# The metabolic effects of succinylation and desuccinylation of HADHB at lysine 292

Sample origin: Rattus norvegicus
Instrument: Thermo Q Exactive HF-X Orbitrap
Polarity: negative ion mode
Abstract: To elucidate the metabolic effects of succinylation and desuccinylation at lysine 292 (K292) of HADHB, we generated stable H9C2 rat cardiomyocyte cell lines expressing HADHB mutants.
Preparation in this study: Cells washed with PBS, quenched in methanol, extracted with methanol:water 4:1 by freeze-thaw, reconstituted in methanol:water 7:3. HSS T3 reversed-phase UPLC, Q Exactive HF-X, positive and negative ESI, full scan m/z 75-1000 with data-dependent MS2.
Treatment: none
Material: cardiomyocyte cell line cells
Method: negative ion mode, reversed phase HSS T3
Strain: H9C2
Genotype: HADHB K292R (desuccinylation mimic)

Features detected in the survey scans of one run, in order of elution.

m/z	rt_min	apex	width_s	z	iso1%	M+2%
689.118	8.65	5.1e5	10	-	-	-
383.189	8.67	3.5e6	5	1	24	-
418.298	8.67	1.5e6	7	-	-	-
225.007	8.67	6.1e5	18	-	-	-
343.285	8.68	2.2e6	8	-	-	-
446.376	8.68	1.4e6	5	-	-	-
133.013	8.68	9.6e5	18	-	-	-
384.258	8.68	8.8e5	6	-	-	-
447.380	8.68	7.8e5	3	-	-	-
344.243	8.68	6.8e5	4	-	-	-
599.072	8.68	6.6e5	18	1	63	-
867.183	8.68	5.8e5	6	-	-	-
429.302	8.68	5.7e5	13	-	-	-
574.452	8.68	5.1e5	17	-	-	-
356.263	8.69	3.3e6	6	1	22	-
444.312	8.69	2.1e6	9	-	-	-
495.351	8.69	1.1e6	4	-	-	-
337.275	8.69	9.2e5	14	-	-	-
165.018	8.69	6.5e5	18	-	-	-
174.040	8.69	6.1e5	11	-	-	-
791.479	8.69	5.2e5	5	-	-	-
544.449	8.69	4.9e5	5	-	-	-
90.009	8.71	5.6e6	3	-	-	-
116.024	8.71	4.4e6	3	-	-	-
134.035	8.71	4.2e6	3	-	-	-
108.019	8.71	2.5e6	3	-	-	-
184.062	8.71	2.4e6	5	-	-	-
158.046	8.71	2.3e6	3	-	-	-
122.035	8.71	2.1e6	3	-	-	-
104.024	8.71	1.7e6	3	-	-	-
173.046	8.71	1.6e6	3	-	-	-
169.051	8.71	1.5e6	5	-	-	-
212.094	8.71	1.4e6	6	-	-	-
89.014	8.71	1.4e6	5	-	-	-
93.008	8.71	1.3e6	3	-	-	-
196.062	8.71	1.2e6	5	-	-	-
155.035	8.71	1.2e6	4	-	-	-
377.281	8.71	1.1e6	3	-	-	-
160.062	8.71	1.1e6	3	-	-	-
94.004	8.71	1.1e6	4	-	-	-
